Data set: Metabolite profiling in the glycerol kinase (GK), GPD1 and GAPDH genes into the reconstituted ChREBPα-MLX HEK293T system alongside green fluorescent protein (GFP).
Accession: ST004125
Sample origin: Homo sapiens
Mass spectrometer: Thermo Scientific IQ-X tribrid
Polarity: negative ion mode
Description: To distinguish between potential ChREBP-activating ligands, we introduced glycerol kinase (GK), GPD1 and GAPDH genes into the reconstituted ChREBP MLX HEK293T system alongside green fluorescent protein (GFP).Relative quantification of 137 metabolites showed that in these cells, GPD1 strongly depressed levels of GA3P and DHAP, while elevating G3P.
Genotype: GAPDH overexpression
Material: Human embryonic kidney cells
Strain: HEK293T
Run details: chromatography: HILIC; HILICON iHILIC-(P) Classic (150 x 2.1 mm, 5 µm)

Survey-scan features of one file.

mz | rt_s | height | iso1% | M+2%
118.942 | 743 | 1.3e5 | - | -
265.147 | 743 | 1.0e5 | 13 | 5
165.019 | 743 | 7.6e4 | - | -
272.883 | 743 | 7.6e4 | - | -
276.847 | 743 | 5.8e4 | - | -
195.905 | 743 | 5.8e4 | 10 | -
158.925 | 743 | 3.6e4 | - | -
133.014 | 743 | 3.5e4 | - | -
260.873 | 743 | 2.5e4 | - | -
173.009 | 743 | 2.1e4 | - | -
192.911 | 743 | 2.0e4 | - | -
96.960 | 743 | 1.8e4 | - | -
129.019 | 743 | 1.7e4 | - | -
314.803 | 743 | 1.7e4 | - | -
196.903 | 743 | 1.6e4 | - | -
273.883 | 743 | 1.5e4 | - | -
298.829 | 743 | 1.5e4 | - | -
320.062 | 743 | 1.5e4 | - | -
272.150 | 743 | 1.3e4 | - | -
208.934 | 746 | 5.9e4 | - | -
117.928 | 746 | 1.3e4 | - | -
96.977 | 747 | 3.3e4 | - | -
99.020 | 749 | 2.4e4 | - | -
95.980 | 751 | 5.9e4 | - | -
327.181 | 752 | 2.2e4 | - | -
309.170 | 752 | 1.9e4 | 20 | -
308.186 | 752 | 1.9e4 | 20 | -
126.031 | 754 | 3.9e4 | - | -
170.082 | 754 | 1.5e4 | - | -
154.062 | 754 | 1.4e4 | - | -
145.103 | 755 | 5.1e4 | 14 | 33
319.063 | 755 | 5.0e4 | - | -
137.035 | 755 | 1.3e4 | - | -
169.098 | 757 | 7.4e4 | 9 | -
329.159 | 757 | 3.8e4 | - | -
146.095 | 757 | 2.7e4 | - | -
230.075 | 757 | 2.5e4 | - | -
201.064 | 757 | 1.2e4 | - | -
313.185 | 759 | 7.6e4 | 13 | -
258.171 | 759 | 2.0e4 | 20 | -
173.093 | 759 | 1.3e4 | - | -
293.175 | 760 | 1.5e4 | - | -
237.124 | 762 | 6.3e4 | - | -
239.140 | 762 | 2.6e4 | - | -
170.997 | 763 | 3.3e4 | - | -
135.030 | 763 | 1.8e4 | - | -
96.977 | 765 | 3.7e4 | - | -
102.019 | 767 | 5.5e4 | - | -
126.056 | 767 | 2.1e4 | - | -
318.858 | 768 | 8.3e4 | - | -
158.925 | 770 | 3.6e4 | - | -
208.934 | 770 | 2.7e4 | - | -
210.931 | 770 | 1.3e4 | - | -
101.024 | 772 | 8.2e4 | - | -
121.040 | 773 | 6.6e4 | - | -
96.977 | 773 | 3.8e4 | - | -
126.031 | 775 | 4.5e4 | - | -
134.047 | 776 | 1.1e5 | - | -
172.958 | 778 | 1.4e5 | - | -
99.009 | 778 | 1.4e4 | - | -
131.082 | 780 | 1.7e5 | 5 | -
211.060 | 780 | 4.1e4 | 7 | -
154.947 | 780 | 3.9e4 | - | -
195.086 | 780 | 2.1e4 | - | -
156.078 | 780 | 1.5e4 | - | -
101.024 | 784 | 7.8e4 | - | -
90.028 | 788 | 7.5e4 | - | -
194.905 | 793 | 1.4e5 | - | -
134.047 | 793 | 1.2e5 | - | -
102.019 | 793 | 6.2e4 | - | -
148.040 | 793 | 2.6e4 | - | -
272.883 | 793 | 1.9e4 | - | -
96.977 | 794 | 4.0e4 | - | -
101.024 | 796 | 8.7e4 | - | -
146.966 | 796 | 1.7e4 | - | -
98.967 | 797 | 8.7e4 | - | -
126.031 | 797 | 4.6e4 | - | -
187.120 | 797 | 4.3e4 | 8 | -
99.008 | 799 | 1.2e4 | - | -
126.031 | 802 | 4.8e4 | - | -
78.959 | 802 | 3.6e4 | - | -
173.957 | 802 | 1.3e4 | 20 | -
102.019 | 805 | 6.1e4 | - | -
209.893 | 805 | 2.1e4 | - | -
96.977 | 807 | 4.0e4 | - | -
398.824 | 807 | 2.4e4 | - | -
134.047 | 817 | 1.2e5 | - | -
102.019 | 820 | 6.1e4 | - | -
96.977 | 823 | 4.1e4 | - | -
126.031 | 831 | 4.7e4 | - | -
102.019 | 836 | 6.4e4 | 4 | -
126.031 | 839 | 4.9e4 | - | -
102.020 | 843 | 6.3e4 | - | -
96.977 | 843 | 4.5e4 | - | -
77.969 | 843 | 1.4e4 | - | -
154.960 | 843 | 1.3e4 | - | -
129.019 | 843 | 1.3e4 | - | -
96.009 | 844 | 5.7e4 | - | -
126.031 | 848 | 4.7e4 | - | -
99.009 | 848 | 1.3e4 | - | -
